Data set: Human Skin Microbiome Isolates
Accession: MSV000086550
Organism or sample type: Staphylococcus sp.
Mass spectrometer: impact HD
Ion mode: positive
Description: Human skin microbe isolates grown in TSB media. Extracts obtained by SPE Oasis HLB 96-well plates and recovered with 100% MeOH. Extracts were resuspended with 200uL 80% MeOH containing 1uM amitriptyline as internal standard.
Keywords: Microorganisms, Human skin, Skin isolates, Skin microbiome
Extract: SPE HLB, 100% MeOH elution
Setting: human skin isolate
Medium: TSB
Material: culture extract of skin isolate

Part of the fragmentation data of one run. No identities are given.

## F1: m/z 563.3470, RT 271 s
(119.0583, 31),(131.0613, 21),(133.0771, 18),(143.0616, 27),(145.0772, 31),(155.0604, 18),(157.0773, 16),(159.0942, 23),(164.0856, 21),(171.0948, 16),(181.0814, 29),(182.0968, 100),(183.0990, 40),(195.0979, 20),(197.1109, 16),(209.0813, 17),(209.1141, 36),(211.1269, 18),(223.1316, 38),(225.1092, 17),(225.1454, 27),(234.0956, 21),(251.1285, 39),(252.1326, 17),(253.1460, 26),(432.2496, 26),(561.3401, 18),(563.3509, 28)

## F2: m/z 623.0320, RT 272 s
(125.9660, 4),(269.9232, 4),(287.9342, 4),(289.9316, 8),(290.9160, 5),(291.9276, 4),(329.9476, 4),(331.9444, 13),(333.9403, 5),(351.9500, 10),(353.9468, 5),(393.9641, 22),(395.9584, 4),(413.9707, 15),(415.9661, 13),(455.9824, 18),(457.9773, 7),(475.9892, 22),(477.9859, 39),(540.0040, 100),(541.0048, 10),(558.0147, 30),(623.0314, 84)

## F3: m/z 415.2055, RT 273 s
(91.0243, 5),(107.0577, 11),(119.0589, 100),(120.0627, 10),(133.0401, 4),(135.0554, 12)

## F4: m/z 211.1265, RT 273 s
(69.0363, 5),(70.0310, 72),(72.0106, 12),(86.0660, 20),(92.9913, 7),(96.0507, 6),(98.0306, 100),(110.0315, 8),(112.0002, 6),(114.0644, 31),(121.0041, 6),(122.9993, 5),(127.0588, 8),(130.9746, 10),(138.1032, 69),(139.1057, 5),(148.9899, 8),(153.0434, 16),(154.0507, 71),(155.0605, 7),(155.1319, 18),(165.1191, 5),(183.1286, 37),(184.1320, 6),(194.0986, 9),(197.1163, 5),(209.1131, 5),(211.1258, 62)

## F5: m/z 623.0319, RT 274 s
(269.9244, 4),(287.9346, 4),(289.9312, 6),(290.9153, 4),(291.9265, 5),(311.9351, 4),(329.9486, 5),(331.9440, 12),(333.9413, 4),(349.9543, 4),(351.9518, 9),(353.9468, 5),(373.9570, 4),(393.9642, 22),(395.9580, 5),(413.9707, 15),(415.9671, 12),(455.9825, 20),(457.9790, 6),(475.9898, 21),(477.9854, 39),(478.9829, 4),(540.0035, 100),(541.0055, 9),(558.0157, 32),(623.0319, 83)

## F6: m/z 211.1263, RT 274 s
(70.0318, 77),(72.0103, 19),(72.0459, 9),(86.0657, 40),(92.9903, 11),(98.0308, 87),(99.0340, 6),(110.0323, 6),(114.0641, 32),(122.9954, 6),(127.0605, 12),(130.9772, 7),(138.1034, 83),(139.1080, 10),(150.0437, 6),(151.0381, 5),(153.0435, 5),(154.0504, 100),(155.0593, 9),(155.1310, 23),(167.1352, 6),(168.0444, 5),(169.0523, 6),(183.1276, 54),(194.0986, 9),(211.1267, 80)

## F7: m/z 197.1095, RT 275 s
(70.0316, 54),(72.0468, 12),(77.0065, 3),(83.9846, 3),(83.9989, 3),(85.0058, 3),(92.9892, 6),(95.0190, 18),(98.0311, 41),(100.0464, 10),(112.0000, 3),(116.9562, 4),(121.0020, 22),(124.0863, 48),(124.9948, 3),(133.0498, 3),(141.1123, 8),(149.0355, 4),(153.0429, 19),(154.0504, 100),(155.0552, 4),(169.1121, 21),(170.1183, 3),(180.0795, 6),(195.0953, 3),(197.1107, 27)

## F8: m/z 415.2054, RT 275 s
(91.0244, 7),(107.0568, 11),(117.0428, 3),(119.0589, 100),(120.0619, 13),(133.0411, 3),(135.0569, 11)

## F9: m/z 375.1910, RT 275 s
(126.9967, 3),(130.9763, 6),(138.9966, 3),(148.9880, 5),(154.9928, 6),(179.0323, 13),(195.0651, 4),(211.0618, 21),(223.0302, 2),(287.0997, 3),(302.1237, 9),(315.1312, 3),(319.1248, 10),(320.1316, 2),(343.1635, 71),(344.1658, 21),(345.1608, 5),(358.1866, 100),(359.1912, 31),(360.1887, 5),(375.1905, 92)

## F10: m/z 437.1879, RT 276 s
(70.0332, 2),(102.0243, 1),(120.0535, 3),(130.9745, 3),(136.0528, 2),(148.9888, 2),(156.0145, 1),(191.0049, 2),(205.1095, 1),(211.1292, 1),(229.1448, 2),(263.1264, 1),(299.2484, 1),(303.1107, 3),(397.1717, 17),(398.1765, 4),(435.2652, 1),(437.1879, 100)

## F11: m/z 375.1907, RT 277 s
(130.9775, 6),(138.9972, 3),(148.9883, 6),(150.9976, 2),(154.9924, 5),(179.0312, 9),(194.0563, 2),(195.0646, 4),(211.0612, 18),(212.0647, 2),(223.0309, 3),(287.0971, 4),(302.1211, 8),(315.1313, 3),(319.1260, 12),(343.1636, 61),(344.1661, 17),(345.1660, 4),(358.1877, 97),(359.1913, 26),(360.1873, 5),(375.1902, 100)

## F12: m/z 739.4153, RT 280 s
(70.0315, 14),(102.0259, 9),(115.0100, 13),(115.0601, 18),(127.0577, 6),(136.0517, 11),(169.1123, 7),(198.1053, 15),(226.1026, 41),(227.1052, 7),(231.0791, 9),(240.2164, 12),(249.1425, 6),(254.2313, 6),(261.1132, 7),(263.1216, 6),(342.2540, 12),(370.2500, 14),(389.1758, 14),(554.7858, 11),(555.2836, 6),(622.0289, 8),(644.0097, 100),(645.0115, 32),(676.3469, 5),(730.8992, 9),(736.4003, 6),(739.4178, 8)

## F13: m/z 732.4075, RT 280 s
(70.0316, 17),(84.0131, 13),(86.0659, 15),(102.0266, 35),(115.0598, 64),(136.0511, 73),(137.0553, 11),(198.1049, 17),(226.1016, 100),(227.1065, 15),(231.0829, 17),(249.1436, 14),(254.2335, 28),(297.1447, 11),(302.1224, 13),(356.2712, 18),(366.2549, 10),(384.2666, 58),(385.2723, 14),(389.1755, 14),(540.7701, 20),(541.2687, 15),(620.3048, 10),(622.0267, 12),(644.0109, 25),(723.3988, 11),(723.9030, 13),(732.4084, 31)

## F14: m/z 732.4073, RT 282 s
(70.0318, 18),(84.0129, 20),(86.0652, 16),(101.0427, 13),(102.0264, 38),(115.0595, 95),(130.9775, 14),(136.0508, 100),(141.0795, 21),(198.1034, 29),(226.1026, 99),(227.1050, 21),(231.0813, 23),(249.1444, 13),(254.2330, 33),(297.1438, 20),(302.1225, 16),(356.2705, 24),(384.2660, 58),(389.1762, 18),(540.7693, 21),(581.8347, 14),(620.3066, 15),(622.0308, 11),(637.3368, 12),(644.0110, 42),(723.8992, 11),(732.4055, 30)

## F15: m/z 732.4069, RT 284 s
(70.0313, 12),(84.0124, 11),(86.0660, 13),(101.0408, 11),(102.0264, 18),(115.0592, 58),(130.9764, 21),(136.0513, 49),(141.0791, 11),(148.9887, 15),(169.0768, 13),(198.1052, 13),(226.1019, 83),(231.0826, 15),(249.1422, 16),(254.2329, 26),(264.1232, 11),(356.2705, 23),(377.0073, 22),(384.2664, 24),(389.1745, 13),(540.7678, 11),(579.2742, 10),(620.3211, 12),(622.0272, 45),(644.0110, 100),(645.0231, 11),(732.4047, 10)

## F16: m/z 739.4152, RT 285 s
(86.0679, 5),(102.0252, 9),(115.0082, 5),(115.0597, 21),(116.0587, 5),(120.0534, 6),(130.9759, 5),(136.0524, 23),(148.9879, 5),(189.0680, 4),(198.1028, 6),(226.1042, 26),(227.0985, 9),(247.0907, 5),(254.2350, 14),(263.1252, 10),(330.1549, 5),(356.2704, 6),(384.2691, 8),(389.1732, 6),(547.7817, 11),(620.3051, 6),(622.0341, 9),(644.0101, 100),(645.0177, 20),(725.4152, 5),(730.9093, 5),(739.4063, 8)

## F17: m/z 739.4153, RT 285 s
(70.0324, 14),(84.0123, 9),(86.0656, 15),(102.0260, 30),(115.0598, 47),(136.0509, 51),(198.1039, 28),(203.0832, 9),(226.1020, 100),(249.1453, 17),(254.2320, 19),(302.1220, 9),(356.2681, 18),(370.2844, 10),(384.2689, 28),(389.1761, 28),(398.2846, 19),(399.2868, 12),(540.7673, 13),(541.2717, 9),(547.7748, 16),(620.3140, 11),(622.0305, 13),(644.0087, 76),(645.0153, 22),(725.9153, 8),(730.9078, 12),(739.4138, 30)

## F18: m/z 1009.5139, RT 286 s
(133.0360, 3),(150.9858, 4),(167.0562, 2),(184.0873, 3),(212.0847, 19),(230.0617, 4),(247.0887, 4),(248.0882, 2),(301.0988, 2),(310.0958, 3),(326.1395, 4),(327.1191, 15),(344.1469, 100),(345.1500, 22),(378.0925, 7),(525.1624, 6),(526.1685, 3),(615.2807, 2),(624.2283, 4),(625.2310, 3),(644.2629, 6),(645.2596, 2),(743.3320, 3),(856.4208, 4)

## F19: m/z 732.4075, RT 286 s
(86.0649, 4),(115.0587, 11),(120.0535, 6),(129.0788, 6),(130.9770, 7),(136.0511, 17),(143.0939, 4),(148.9894, 8),(150.9865, 5),(155.0600, 5),(167.0005, 4),(171.0938, 5),(198.1013, 5),(226.1019, 19),(227.0838, 4),(231.0826, 7),(254.2390, 5),(268.2458, 4),(302.1273, 5),(377.0073, 15),(386.0130, 4),(437.1866, 4),(461.1805, 4),(622.0288, 36),(623.0220, 8),(644.0102, 100),(645.0104, 12)

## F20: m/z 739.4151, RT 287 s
(70.0321, 20),(84.0131, 11),(86.0648, 12),(102.0264, 32),(115.0591, 71),(136.0509, 65),(141.0782, 15),(198.1049, 18),(226.1022, 100),(227.1056, 16),(231.0823, 22),(247.0918, 11),(249.1446, 17),(268.2504, 34),(297.1442, 12),(302.1221, 10),(370.2873, 28),(389.1758, 15),(398.2835, 52),(399.2859, 15),(540.7697, 21),(541.2713, 18),(588.8439, 10),(644.0105, 28),(645.0134, 11),(730.4066, 13),(730.9069, 15),(739.4177, 30)

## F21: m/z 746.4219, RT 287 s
(70.0336, 11),(86.0657, 14),(102.0261, 36),(115.0592, 54),(136.0507, 40),(198.1045, 27),(226.1023, 100),(227.1081, 14),(231.0812, 19),(237.2050, 8),(249.1433, 11),(254.2332, 29),(264.1212, 8),(356.2710, 33),(357.2730, 9),(384.2684, 50),(385.2727, 17),(389.1753, 17),(498.3476, 9),(546.2747, 13),(554.7838, 29),(555.2869, 25),(620.3080, 8),(637.3383, 9),(697.8920, 11),(732.4283, 13),(732.9296, 10),(746.4216, 24)

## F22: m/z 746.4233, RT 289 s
(70.0315, 19),(72.0462, 7),(84.0130, 11),(86.0650, 10),(102.0264, 25),(115.0603, 49),(129.0746, 6),(136.0507, 35),(198.1051, 17),(226.1024, 100),(227.1046, 14),(231.0824, 19),(247.0944, 7),(249.1452, 10),(254.2342, 21),(330.1577, 8),(356.2675, 15),(384.2669, 31),(385.2710, 10),(389.1753, 14),(554.7811, 12),(555.2838, 10),(581.8452, 7),(620.3099, 12),(732.9272, 6),(737.4208, 8),(738.4200, 8),(746.4247, 19)

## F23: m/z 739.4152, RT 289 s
(84.0135, 11),(86.0674, 22),(101.0420, 12),(102.0260, 24),(115.0598, 64),(136.0515, 66),(198.1040, 19),(226.1024, 100),(227.1039, 14),(231.0820, 19),(249.1442, 22),(268.2467, 22),(302.1227, 13),(370.2854, 21),(380.2715, 16),(389.1768, 15),(398.2857, 48),(399.2837, 14),(523.2518, 11),(540.7710, 21),(541.2671, 18),(588.8464, 12),(589.3445, 12),(644.0120, 97),(645.0178, 26),(730.9084, 16),(737.5102, 14),(739.4221, 24)

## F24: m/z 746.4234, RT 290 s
(70.0316, 13),(86.0646, 11),(102.0263, 22),(115.0590, 48),(116.0625, 10),(136.0502, 26),(169.1104, 8),(198.1028, 37),(226.1030, 100),(227.1052, 24),(231.0793, 23),(254.2316, 18),(268.2479, 13),(356.2695, 12),(370.2859, 8),(384.2656, 20),(389.1714, 17),(398.2831, 17),(555.2892, 16),(581.8411, 10),(599.2394, 12),(620.3173, 13),(622.0338, 9),(697.3864, 13),(733.4300, 8),(737.4385, 10),(737.9173, 9),(746.4190, 27)

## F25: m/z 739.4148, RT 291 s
(86.0648, 14),(102.0265, 10),(115.0070, 13),(115.0599, 39),(120.0545, 7),(129.0729, 6),(136.0507, 34),(177.0750, 6),(198.1030, 8),(226.1020, 31),(263.1186, 7),(268.2486, 9),(302.1252, 6),(370.2899, 7),(380.2708, 29),(381.2718, 7),(389.1788, 6),(398.2836, 12),(399.2865, 10),(540.7663, 10),(541.2686, 9),(622.0352, 7),(644.0109, 100),(645.0084, 34),(684.3923, 6),(725.9193, 6),(737.5035, 13),(739.4084, 11)

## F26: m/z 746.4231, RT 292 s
(70.0308, 11),(84.0143, 12),(86.0651, 13),(102.0260, 21),(115.0591, 54),(129.0759, 11),(136.0509, 30),(198.1059, 14),(203.0851, 10),(226.1015, 100),(227.1043, 13),(231.0813, 19),(268.2496, 18),(370.2851, 10),(384.2605, 13),(389.1776, 13),(398.2843, 25),(461.1875, 7),(539.2672, 9),(547.7758, 17),(548.2809, 9),(554.7842, 8),(555.2931, 9),(620.3040, 7),(622.0251, 8),(631.3634, 8),(637.3364, 11),(746.4290, 11)

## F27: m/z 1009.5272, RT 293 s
(120.0542, 5),(133.0328, 3),(168.9959, 3),(189.0688, 3),(212.0843, 14),(230.0979, 3),(231.1142, 3),(247.0889, 6),(310.0948, 4),(326.1340, 3),(327.1221, 14),(328.1273, 3),(344.1476, 100),(345.1473, 20),(346.1480, 4),(497.1677, 3),(525.1635, 5),(530.2206, 3),(645.2612, 4),(743.3317, 3),(1003.5289, 3),(1009.5403, 12)

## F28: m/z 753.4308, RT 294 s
(70.0310, 15),(86.0651, 10),(102.0263, 25),(115.0593, 54),(136.0514, 29),(198.1048, 23),(203.0828, 11),(226.1019, 100),(227.1049, 17),(231.0823, 24),(249.1460, 15),(268.2493, 32),(327.1179, 10),(344.1472, 13),(370.2888, 25),(380.2703, 11),(389.1777, 17),(398.2831, 47),(399.2872, 14),(546.7784, 11),(554.7827, 26),(555.2868, 32),(555.7880, 12),(620.3062, 14),(637.3339, 14),(739.4321, 10),(744.9251, 9),(753.4247, 22)

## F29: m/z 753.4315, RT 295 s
(70.0315, 22),(84.0138, 10),(86.0665, 12),(102.0267, 22),(115.0595, 61),(136.0498, 33),(169.1134, 11),(198.1051, 17),(226.1025, 100),(227.1041, 15),(231.0824, 17),(247.0935, 11),(249.1417, 11),(268.2501, 26),(327.1177, 13),(344.1488, 21),(370.2891, 21),(389.1729, 14),(398.2823, 35),(554.7814, 15),(555.2822, 17),(555.7861, 9),(589.3494, 10),(620.3104, 9),(739.9366, 9),(744.4278, 11),(744.9238, 10),(753.4319, 16)

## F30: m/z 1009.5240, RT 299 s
(86.0658, 5),(130.9760, 7),(150.9840, 6),(212.0866, 11),(230.0590, 4),(327.1206, 22),(328.1291, 5),(344.1479, 100),(345.1504, 20),(346.1587, 7),(378.0878, 7),(530.2254, 7),(644.2644, 6),(1009.5305, 11)

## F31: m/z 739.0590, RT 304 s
(86.0652, 22),(115.0092, 11),(115.0613, 5),(136.0516, 15),(168.9983, 4),(201.1056, 6),(226.1007, 15),(227.1054, 4),(243.1210, 9),(245.0633, 10),(245.1229, 6),(273.1116, 18),(293.0983, 8),(358.1544, 7),(359.1528, 4),(402.1623, 10),(406.1855, 4),(422.1511, 12),(499.1790, 5),(517.1984, 10),(582.3573, 7),(622.0353, 5),(644.0084, 100),(645.0179, 12),(646.0096, 5),(647.3973, 4),(699.4869, 4),(711.9108, 8)

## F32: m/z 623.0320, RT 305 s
(125.9654, 4),(269.9236, 4),(274.9190, 4),(287.9354, 5),(289.9312, 9),(290.9143, 5),(291.9273, 5),(311.9382, 4),(329.9476, 5),(331.9444, 14),(333.9386, 5),(351.9497, 9),(352.9369, 4),(353.9465, 6),(373.9560, 4),(393.9627, 24),(395.9603, 5),(411.9747, 4),(413.9701, 16),(415.9654, 13),(455.9818, 22),(457.9791, 6),(475.9892, 24),(477.9856, 40),(540.0041, 100),(541.0054, 9),(558.0143, 33),(623.0317, 76)

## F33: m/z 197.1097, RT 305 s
(70.0311, 31),(72.0469, 17),(98.0306, 45),(100.0461, 11),(112.0002, 8),(121.0462, 4),(123.0605, 3),(124.0862, 27),(125.0482, 4),(125.0896, 5),(130.9801, 5),(137.0474, 4),(141.1144, 19),(151.0992, 4),(153.0435, 22),(153.1148, 4),(154.0505, 100),(155.0571, 10),(169.1116, 15),(170.1150, 4),(180.0802, 5),(195.0903, 4),(197.1092, 37)

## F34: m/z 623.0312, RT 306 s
(125.9655, 4),(269.9230, 5),(274.9180, 4),(287.9350, 5),(289.9300, 8),(290.9156, 5),(291.9261, 4),(311.9364, 4),(329.9476, 4),(331.9442, 14),(333.9398, 4),(351.9528, 10),(352.9366, 4),(353.9473, 5),(373.9558, 4),(393.9630, 26),(395.9607, 4),(413.9703, 16),(415.9653, 14),(455.9823, 22),(457.9796, 7),(475.9891, 24),(477.9858, 39),(478.9810, 4),(540.0037, 100),(541.0062, 9),(558.0146, 35),(623.0317, 80)

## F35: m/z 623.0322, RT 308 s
(125.9659, 4),(269.9242, 5),(287.9355, 4),(289.9314, 6),(290.9154, 5),(291.9266, 5),(329.9491, 4),(331.9443, 11),(351.9517, 10),(353.9467, 5),(373.9569, 4),(393.9633, 23),(395.9602, 4),(413.9698, 13),(415.9663, 14),(455.9833, 18),(457.9788, 8),(475.9902, 22),(477.9855, 37),(478.9844, 4),(540.0038, 100),(541.0070, 8),(558.0164, 30),(623.0308, 83)

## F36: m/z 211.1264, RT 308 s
(69.0373, 5),(70.0320, 58),(72.0101, 8),(86.0654, 25),(98.0309, 84),(110.0333, 7),(114.0634, 25),(127.0609, 16),(130.9750, 7),(132.9688, 5),(138.1034, 59),(140.1183, 6),(153.0430, 23),(154.0512, 86),(155.0528, 7),(155.1314, 15),(167.1317, 5),(183.1296, 45),(194.0999, 7),(211.1262, 100)

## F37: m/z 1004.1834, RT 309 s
(120.0566, 3),(184.0875, 4),(212.0854, 17),(230.0609, 2),(247.0891, 8),(326.1350, 3),(327.1187, 19),(344.0843, 3),(344.1472, 100),(345.1502, 17),(346.1502, 5),(362.0949, 6),(509.1679, 8),(530.2224, 3),(608.2427, 5),(644.2637, 7),(645.2664, 2),(743.3333, 3)

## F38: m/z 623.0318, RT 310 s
(125.9653, 4),(269.9229, 5),(287.9359, 5),(289.9300, 9),(290.9156, 5),(291.9266, 4),(311.9358, 4),(329.9485, 4),(331.9439, 14),(333.9405, 4),(349.9549, 4),(351.9511, 10),(353.9464, 5),(373.9576, 5),(391.9675, 4),(393.9633, 24),(395.9609, 4),(413.9709, 15),(415.9663, 15),(455.9828, 22),(457.9785, 6),(475.9903, 27),(477.9853, 40),(540.0038, 100),(541.0065, 10),(558.0150, 35),(559.0180, 4),(623.0320, 76)

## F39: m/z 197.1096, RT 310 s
(70.0313, 36),(71.0349, 5),(72.0474, 33),(83.9992, 5),(92.9889, 6),(98.0309, 95),(100.0465, 9),(109.0575, 5),(124.0857, 63),(127.0618, 7),(135.0655, 8),(141.1118, 12),(153.0428, 23),(154.0506, 100),(155.0528, 15),(169.1126, 49),(195.0920, 7),(197.1096, 55)

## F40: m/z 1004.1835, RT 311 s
(120.0550, 3),(167.0611, 2),(212.0845, 14),(213.0734, 2),(230.0585, 2),(247.0902, 8),(327.1212, 16),(328.1227, 2),(344.0808, 4),(344.1465, 100),(345.1487, 13),(346.1543, 3),(362.0945, 3),(481.1719, 3),(509.1698, 5),(510.1705, 2),(530.2169, 4),(608.2394, 7),(609.2416, 4),(644.2658, 6),(645.2686, 3),(743.3326, 3)

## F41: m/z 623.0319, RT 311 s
(125.9652, 4),(269.9235, 5),(287.9359, 5),(289.9308, 9),(290.9149, 4),(291.9265, 5),(309.9418, 4),(311.9371, 4),(329.9478, 4),(331.9437, 12),(333.9403, 4),(351.9507, 9),(353.9477, 5),(393.9638, 27),(395.9603, 4),(413.9709, 15),(415.9662, 13),(455.9818, 21),(457.9781, 7),(475.9897, 23),(477.9848, 40),(540.0041, 100),(541.0070, 11),(558.0153, 31),(623.0310, 77)

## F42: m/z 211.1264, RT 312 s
(68.0164, 9),(70.0319, 64),(72.0119, 8),(86.0648, 31),(98.0298, 76),(110.0319, 7),(114.0643, 34),(122.0605, 5),(125.0455, 6),(127.0604, 9),(138.1028, 54),(153.0421, 15),(154.0509, 100),(155.0600, 6),(155.1314, 16),(166.1020, 9),(167.1335, 5),(169.0777, 7),(183.1295, 34),(209.1086, 5),(211.1261, 73)

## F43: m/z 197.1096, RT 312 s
(70.0318, 52),(72.0483, 14),(98.0301, 62),(99.0614, 4),(100.0477, 8),(110.0330, 5),(111.9999, 4),(124.0873, 46),(127.0600, 5),(137.0451, 9),(141.1147, 19),(152.0825, 6),(153.0437, 18),(154.0509, 100),(169.1127, 29),(180.0827, 7),(195.0907, 5),(197.1092, 34)

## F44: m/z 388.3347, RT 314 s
(70.0319, 6),(88.0462, 5),(114.0653, 8),(132.0769, 96),(133.0789, 8),(148.9886, 6),(150.0877, 6),(151.0916, 4),(283.2501, 100),(284.2536, 23),(388.3391, 15)

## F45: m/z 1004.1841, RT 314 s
(120.0545, 4),(130.9751, 2),(212.0842, 18),(213.0863, 3),(230.0576, 4),(247.0863, 8),(299.1220, 3),(301.1073, 2),(326.1333, 4),(327.1217, 16),(344.1476, 100),(345.1515, 21),(346.1497, 3),(362.0847, 2),(400.1659, 3),(509.1714, 10),(510.1776, 3),(530.2116, 2),(608.2380, 4),(626.2540, 3),(628.2410, 3),(644.2599, 6),(645.2597, 5),(743.3264, 3),(856.4124, 2)

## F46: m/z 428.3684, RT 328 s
(135.0925, 6),(166.9575, 6),(223.0306, 6),(309.2672, 100),(310.2715, 26),(311.2743, 5),(324.3110, 6),(355.2051, 5),(428.3698, 10)

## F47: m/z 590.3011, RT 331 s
(244.0672, 6),(311.2833, 100),(312.2868, 26),(313.2889, 4),(510.3445, 6),(547.2873, 5)

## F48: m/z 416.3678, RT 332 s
(136.9067, 5),(172.9348, 3),(210.9470, 4),(228.9579, 4),(246.9829, 2),(283.2504, 47),(284.2546, 9),(297.2668, 100),(298.2708, 22),(299.2757, 4),(302.9978, 2),(416.3658, 7)

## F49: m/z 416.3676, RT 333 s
(81.0373, 2),(83.0533, 2),(85.0682, 2),(136.9063, 5),(148.9871, 2),(154.9192, 3),(246.9766, 3),(283.2504, 88),(284.2562, 17),(285.2573, 3),(297.2672, 100),(298.2708, 37),(299.2730, 4),(414.2673, 3),(416.3677, 16)

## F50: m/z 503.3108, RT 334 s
(311.2838, 10),(312.2882, 7),(389.2375, 16),(390.2526, 6),(441.3086, 8),(459.3184, 5),(460.3274, 5),(503.3102, 100)

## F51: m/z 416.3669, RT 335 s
(136.9059, 10),(246.9742, 14),(283.2502, 100),(284.2561, 15),(297.2662, 97),(298.2697, 23),(303.0068, 6),(416.3697, 7)
